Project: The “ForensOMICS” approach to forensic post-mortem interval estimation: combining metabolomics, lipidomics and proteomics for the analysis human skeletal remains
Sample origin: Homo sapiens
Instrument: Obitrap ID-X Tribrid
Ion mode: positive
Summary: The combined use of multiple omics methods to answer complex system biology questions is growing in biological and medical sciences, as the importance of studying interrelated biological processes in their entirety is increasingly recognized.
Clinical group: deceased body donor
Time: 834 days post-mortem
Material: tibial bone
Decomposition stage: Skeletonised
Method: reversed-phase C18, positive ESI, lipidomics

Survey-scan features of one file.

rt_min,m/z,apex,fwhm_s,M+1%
5.63,368.3324,4.7e5,6,-
5.63,651.4563,3.9e5,6,-
5.63,421.3536,3.8e5,9,-
5.63,510.5083,3.1e5,5,-
5.63,510.0341,2.9e5,12,-
5.63,624.9579,2.6e5,5,-
5.63,989.6787,2.5e5,5,-
5.63,469.8634,2.2e5,10,-
5.63,577.4146,2.0e5,6,-
5.63,762.5532,1.9e5,6,-
5.64,1034.6776,2.9e5,5,-
5.64,718.5290,2.3e5,5,-
5.67,510.4372,7.9e5,3,-
5.67,568.5783,7.7e5,5,33
5.67,645.4983,7.0e5,3,-
5.67,509.5048,6.6e5,6,-
5.67,878.6415,5.4e5,3,-
5.67,1033.6748,4.8e5,5,-
5.67,695.5464,4.7e5,5,50
5.67,717.5239,4.6e5,9,-
5.67,949.7232,4.5e5,6,-
5.67,740.6044,4.5e5,5,40
5.67,902.6290,4.2e5,6,-
5.67,624.5567,3.8e5,14,46
5.67,861.6709,3.6e5,3,-
5.67,815.0787,3.4e5,3,-
5.67,844.5876,3.3e5,5,-
5.67,524.4167,3.3e5,3,-
5.67,805.5735,2.9e5,3,-
5.67,598.4531,2.8e5,9,-
5.67,379.3624,2.7e5,9,-
5.67,1141.8219,2.6e5,3,-
5.67,509.6996,2.4e5,9,-
5.67,704.5437,2.4e5,3,-
5.67,554.5628,2.2e5,5,-
5.67,564.0723,2.2e5,15,-
5.67,790.5517,2.1e5,6,-
5.67,383.3321,2.1e5,5,-
5.67,631.6143,2.1e5,5,56
5.67,730.5682,2.0e5,4,-
5.67,677.5601,2.0e5,6,53
5.67,532.5095,1.8e5,5,-
5.68,533.7188,7.0e5,10,-
5.68,553.3904,6.9e5,3,-
5.68,524.3753,6.2e5,3,-
5.68,662.4760,5.1e5,4,26
5.68,554.3934,4.4e5,8,-
5.68,554.4633,4.1e5,9,-
5.68,865.5969,4.1e5,5,-
5.68,491.8769,3.8e5,3,-
5.68,585.4419,3.8e5,9,-
5.68,680.4761,3.6e5,3,-
5.68,492.3646,3.6e5,3,-
5.68,536.4044,3.2e5,5,-
5.68,423.3885,3.1e5,3,-
5.68,476.3074,3.1e5,3,-
5.68,668.9844,2.9e5,5,-
5.68,448.8403,2.9e5,4,-
5.68,651.7912,2.9e5,3,-
5.68,837.0910,2.8e5,4,-
5.68,695.4815,2.7e5,5,-
5.68,712.5730,2.6e5,5,-
5.68,525.0437,2.5e5,3,-
5.68,801.0637,2.5e5,2,-
5.68,514.3764,2.2e5,4,-
5.68,686.5056,2.1e5,3,-
5.68,568.4789,2.0e5,3,-
5.68,485.3565,1.9e5,3,-
5.73,544.4942,1.9e5,7,36
5.78,637.1150,2.6e5,9,-
5.78,766.6413,2.0e5,8,-
5.78,754.6197,1.9e5,6,-
5.78,656.4554,1.8e5,3,-
5.79,548.7284,8.5e5,12,-
5.79,621.7706,7.3e5,3,-
5.79,815.6074,6.4e5,6,-
5.79,568.7348,4.2e5,9,52
5.79,651.4846,3.5e5,7,-
5.79,422.3487,3.5e5,11,-
5.79,627.1017,2.6e5,3,-
5.79,583.7457,2.1e5,7,-
5.79,378.3214,2.1e5,7,-
5.79,762.0512,2.1e5,10,-
5.79,534.7214,2.1e5,7,-
5.79,470.8529,2.1e5,8,-
5.79,641.7779,1.9e5,16,-
5.79,881.1168,1.8e5,10,-
5.82,627.4370,2.9e5,10,-
5.82,378.3313,2.0e5,12,-
5.83,598.4890,4.2e5,6,-
5.83,612.7614,3.1e5,10,-
5.83,514.3920,2.4e5,4,-
5.83,555.4661,2.2e5,7,-
5.83,779.0494,1.9e5,8,-
5.83,727.5274,1.8e5,9,-
5.84,463.3437,2.0e5,10,-
5.84,499.3712,1.8e5,5,-
5.85,457.3221,2.0e5,5,-
5.85,547.5200,2.0e5,5,-
5.86,554.4631,7.4e5,5,-
5.86,568.4010,5.5e5,13,-
5.86,700.5577,4.5e5,4,-
5.86,761.5473,4.0e5,9,-
5.86,487.3615,2.8e5,3,-
5.86,651.9868,2.6e5,5,-
5.86,686.5413,2.5e5,9,-
5.86,801.0626,2.1e5,7,-
5.86,372.2602,1.9e5,6,-
5.87,602.9446,2.0e5,9,-
5.88,582.4731,2.1e5,3,-
5.89,798.6093,6.8e5,6,43
5.89,633.5180,5.8e5,5,66
5.89,656.5942,4.4e5,5,39
5.89,611.5360,3.3e5,6,29
5.89,525.0436,3.1e5,4,-
5.89,656.4547,2.4e5,5,-
5.89,950.7254,2.0e5,15,-
5.89,731.5307,1.9e5,6,-
5.90,701.5601,2.3e5,8,-
5.92,709.5451,5.4e5,7,24
5.92,730.5263,3.6e5,6,-
5.92,745.5229,3.0e5,6,-
5.92,746.5264,2.7e5,14,-
5.92,782.5698,2.4e5,7,-
5.92,492.3959,1.8e5,5,-
5.93,768.5985,4.2e5,6,-
5.99,806.6731,7.0e5,8,-
5.99,778.6416,2.9e5,8,-
5.99,780.6558,2.7e5,6,-
6.00,426.4317,2.8e5,5,-
6.01,538.5200,7.5e5,5,38
6.01,931.6359,2.0e5,17,-
6.02,807.6760,3.1e5,8,39
6.03,1080.8631,3.6e5,3,60
6.03,509.6994,3.2e5,22,-
6.04,527.5151,2.7e5,5,-
6.04,531.3874,2.2e5,20,-
6.04,641.7780,2.1e5,10,-
6.04,745.5872,2.0e5,20,-
6.04,849.5987,1.9e5,11,-
6.06,519.7120,2.8e5,16,-
6.07,512.5195,2.6e5,6,-
6.08,747.6003,5.0e5,7,58
6.09,497.4252,5.0e5,14,-
6.09,721.5824,4.8e5,6,-
6.09,642.4798,3.6e5,6,-
6.09,617.4613,2.6e5,4,-
6.09,450.3798,2.2e5,8,-
6.09,536.5046,2.1e5,5,-
6.09,558.4479,2.1e5,25,-
6.09,656.7882,1.9e5,8,-
6.10,436.3642,5.4e5,11,27
6.10,738.6109,3.5e5,5,37
6.10,566.4784,2.8e5,5,-
6.10,572.9342,2.2e5,9,-
6.10,465.3783,2.2e5,12,-
6.10,836.5890,7.9e5,10,-
6.10,902.1272,6.6e5,18,27
6.10,580.4301,6.4e5,23,-
6.10,554.0600,5.3e5,8,-
6.10,793.0654,4.4e5,9,-
6.10,392.3383,4.3e5,6,-
6.10,702.6252,4.1e5,6,42
6.10,467.4144,3.8e5,7,-
6.10,594.9473,3.5e5,7,-
6.10,484.3816,3.3e5,7,-
6.10,866.5983,3.2e5,3,-
6.10,1038.8519,3.0e5,3,-
6.10,740.0386,2.7e5,4,-
6.10,666.4676,2.6e5,7,-
6.10,967.6648,2.4e5,10,-
6.10,924.6419,2.4e5,13,-
6.10,612.5051,2.4e5,10,-
6.10,630.4763,2.3e5,29,-
6.10,820.6889,2.1e5,6,-
6.10,607.4584,2.1e5,16,-
6.10,550.9211,2.0e5,10,-
6.10,793.5675,2.0e5,3,-
6.10,990.1799,1.8e5,7,66
6.12,368.3323,2.3e5,6,-
6.13,519.0434,8.1e5,2,-
6.13,564.5354,5.4e5,5,30
6.13,583.0761,4.4e5,11,-
6.13,749.5402,2.8e5,10,-
6.13,583.7453,2.5e5,10,-
6.13,661.4885,2.0e5,17,-
6.13,632.5833,1.9e5,4,-
6.16,571.4842,1.8e5,5,-
6.20,568.4768,3.4e5,10,-
6.21,586.4949,4.5e5,13,42
6.21,685.5659,2.2e5,5,-
6.23,504.3682,2.3e5,11,-
6.24,718.5838,5.3e5,6,40
6.24,779.0494,2.4e5,19,-
6.24,510.3666,2.1e5,5,-
6.25,703.5408,7.8e5,19,-
6.25,1008.7408,6.7e5,3,50
6.25,949.7234,5.7e5,4,-
6.25,1081.8020,5.5e5,6,-
6.25,1052.7670,5.0e5,6,-
6.25,728.5889,4.6e5,18,52
6.25,605.5117,4.5e5,7,49
6.25,598.4525,3.9e5,3,-
6.25,565.5198,3.6e5,3,55
6.25,921.6914,2.8e5,10,-
6.25,1171.0311,2.5e5,3,-
6.25,487.3617,2.4e5,9,-
6.25,966.6951,1.9e5,13,-
6.26,510.4372,8.6e5,3,36
6.26,1038.7786,2.7e5,5,-
6.26,739.5375,2.4e5,30,-
6.26,718.0249,2.4e5,8,-
6.26,717.5560,2.1e5,9,-
6.26,598.5414,2.1e5,4,-
6.27,448.8400,2.1e5,17,-
6.27,848.6318,2.1e5,6,-
6.27,556.5821,2.0e5,4,-
6.28,539.7188,2.8e5,7,-
6.29,610.4921,3.5e5,7,-
6.30,644.5977,2.8e5,4,-
6.30,368.3898,2.3e5,5,-
6.31,735.6001,8.9e5,7,55
6.31,783.5979,7.6e5,6,56
6.31,744.2611,7.0e5,5,70
6.31,834.7043,6.0e5,4,48
6.31,749.0392,6.0e5,15,-
6.31,728.5651,3.2e5,4,-
6.31,680.8070,3.0e5,17,-
6.31,772.2925,3.0e5,5,67
6.31,447.3842,2.4e5,7,-
6.31,820.6883,2.0e5,7,-
6.31,784.0646,1.9e5,7,-
6.31,508.4575,1.9e5,4,-
6.32,651.7906,2.0e5,4,-
6.33,735.0235,3.4e5,13,-
6.33,695.1474,2.9e5,2,-
6.33,705.5145,2.6e5,21,-
6.33,888.6130,2.3e5,17,-
6.34,383.3321,7.6e5,4,-
6.35,514.3770,2.1e5,12,-
6.35,656.7878,1.9e5,6,-
6.38,782.6147,6.8e5,5,-
6.38,759.5384,3.3e5,5,-
6.38,753.5987,3.2e5,7,-
6.38,924.6423,2.7e5,9,-
6.38,641.7786,2.4e5,5,-
6.38,664.4925,1.9e5,5,-
6.38,862.6250,4.5e5,5,54
6.38,797.6623,2.6e5,5,-
6.39,727.0261,7.8e5,10,-
6.39,539.0503,5.3e5,4,-
6.39,800.5611,5.3e5,17,-
6.39,880.6158,5.1e5,4,-
6.39,666.1320,4.6e5,2,-
6.39,576.4118,4.4e5,9,-
6.39,371.2657,4.1e5,7,-
6.39,859.1039,3.5e5,4,-
6.39,514.8788,2.3e5,16,-
6.39,378.3219,2.3e5,19,-
6.39,681.1417,2.2e5,12,-
6.39,845.0879,1.9e5,4,-
6.40,832.6882,2.1e5,6,-
6.40,655.5265,2.0e5,6,-
6.42,787.5279,3.7e5,6,-
6.42,723.0495,2.0e5,3,-
6.43,1029.7301,3.7e5,6,-
6.43,399.3744,2.0e5,7,-
6.44,823.5286,2.2e5,5,48
6.45,793.5447,3.0e5,6,-
6.47,734.5219,9.7e5,3,-
6.47,858.6025,9.6e5,3,-
6.47,1168.8506,9.0e5,12,98
6.47,510.4372,8.8e5,3,-
6.47,756.5355,8.5e5,12,-
6.47,772.6148,8.3e5,6,60
6.47,901.6255,8.3e5,3,106
6.47,622.1054,8.2e5,5,-
6.47,905.6967,8.2e5,3,25
6.47,820.5992,8.1e5,6,-
6.47,716.5163,8.0e5,2,-
6.47,879.6122,8.0e5,4,-
6.47,513.8897,8.0e5,5,-
6.47,878.6415,7.7e5,3,-
6.47,672.5265,7.7e5,8,-
6.47,1008.7413,7.6e5,5,-
6.47,843.5835,7.5e5,7,96
6.47,920.6880,7.2e5,3,-
6.47,364.3430,7.2e5,4,20
6.47,602.4436,7.1e5,5,-
6.47,1096.7932,7.1e5,3,62
6.47,636.4467,7.1e5,8,-
6.47,716.5530,7.1e5,6,-
6.47,964.7145,7.0e5,7,82
6.47,832.6359,6.9e5,7,-
6.47,1140.8193,6.7e5,5,-
6.47,480.3907,6.6e5,3,-
6.47,614.4488,6.1e5,5,-
6.47,526.3956,5.9e5,17,-
6.47,865.5969,5.9e5,3,114
6.47,817.6448,5.8e5,3,-
6.47,570.4213,5.5e5,6,-
6.47,664.4627,5.4e5,8,-
6.47,923.6380,5.3e5,5,138
6.47,629.4689,5.2e5,5,-
6.47,744.5835,5.1e5,4,52
6.47,673.4951,5.1e5,17,53
6.47,1184.8457,5.1e5,5,72
6.47,616.9603,5.0e5,16,-
6.47,470.3516,4.9e5,2,-
6.47,702.5017,4.9e5,9,-
6.47,638.9737,4.8e5,19,-
6.47,713.0101,4.7e5,4,-
6.47,922.6680,4.7e5,3,-
6.47,576.5512,4.6e5,5,-
6.47,864.6300,4.6e5,3,-
6.47,366.3167,4.5e5,3,-
6.47,887.6102,4.4e5,4,-
6.47,554.4266,4.4e5,15,-
6.47,945.6523,4.4e5,10,141
6.47,690.9974,4.3e5,6,-
6.47,510.4010,4.3e5,16,-
6.47,622.4406,4.2e5,7,-
6.47,804.6055,4.2e5,2,-
6.47,585.4425,4.1e5,6,37
6.47,968.1670,4.1e5,3,-
6.47,1082.8050,3.9e5,4,-
6.47,392.3748,3.9e5,9,-
6.47,423.3886,3.9e5,5,-
6.47,695.5111,3.7e5,4,73
6.47,524.4164,3.7e5,8,-
6.47,909.6230,3.6e5,6,103
6.47,598.0863,3.6e5,11,-
6.47,837.0908,3.5e5,9,-
6.47,642.5167,3.4e5,5,-
6.47,722.5538,3.4e5,7,56
6.47,555.4667,3.2e5,4,-
6.47,685.5668,3.2e5,3,-
6.47,1193.8079,3.1e5,4,-
6.47,624.9583,3.1e5,4,-
6.47,771.5525,3.0e5,3,-
6.47,779.0496,3.0e5,4,-
6.47,760.2013,2.9e5,6,-
6.47,656.4551,2.7e5,3,66
6.47,881.1170,2.7e5,20,-
6.47,950.7262,2.6e5,2,-
6.47,542.4260,2.4e5,7,-
6.47,908.6520,2.3e5,8,-
6.47,730.5324,2.2e5,10,-
6.47,531.3874,2.2e5,13,-
6.47,492.8660,2.2e5,11,-
6.47,378.3317,2.1e5,14,-
6.47,552.5356,2.1e5,6,-
6.47,626.4994,2.0e5,6,-
6.47,848.6317,2.0e5,10,-
6.47,391.3429,2.0e5,37,-
6.47,621.4404,1.8e5,5,-
6.48,607.0957,6.5e5,28,-
6.48,497.2997,2.3e5,4,-
6.48,661.4887,2.3e5,6,-
6.48,1192.8020,2.2e5,5,-
6.49,563.4036,8.6e5,57,-
6.49,539.3849,4.5e5,17,-
6.49,666.4681,2.7e5,4,-
6.50,848.7199,8.4e5,7,-
6.50,823.6988,5.7e5,7,-
6.50,902.6286,4.5e5,4,-
6.51,834.7031,2.9e5,7,37
6.55,749.6154,6.2e5,5,57
6.55,1199.7727,5.9e5,6,-
6.55,796.6795,3.1e5,5,-
6.55,463.3441,2.1e5,5,-
6.55,623.3868,1.9e5,5,-
6.56,724.5072,3.9e5,8,-
6.57,542.5665,2.4e5,5,43
6.57,683.5013,1.9e5,5,-
6.61,598.5050,4.5e5,10,-
6.61,700.2346,2.8e5,5,55
6.61,652.4504,2.5e5,5,55
6.61,556.5092,1.8e5,4,-
6.64,510.0341,3.5e5,10,-
6.64,756.5994,3.0e5,4,-
6.64,662.5468,2.7e5,7,-
6.64,673.9993,2.4e5,13,-
6.64,378.3313,1.8e5,12,-
6.65,558.4734,4.2e5,5,41
6.65,846.7043,2.6e5,7,59
6.65,596.4886,2.5e5,6,-
6.65,627.4373,2.5e5,17,-
6.66,594.4457,9.7e5,71,-
6.66,534.0532,8.5e5,10,57
6.66,592.7545,6.7e5,21,-
6.66,519.3779,5.0e5,10,-
6.66,784.6301,4.7e5,5,59
6.66,761.5500,4.4e5,6,-
6.66,661.5286,3.4e5,5,-
6.66,543.4011,2.2e5,7,-
6.66,514.3919,2.2e5,5,-
6.66,470.8531,2.2e5,23,-
6.66,461.3648,1.9e5,23,-
6.67,558.4173,4.4e5,18,-
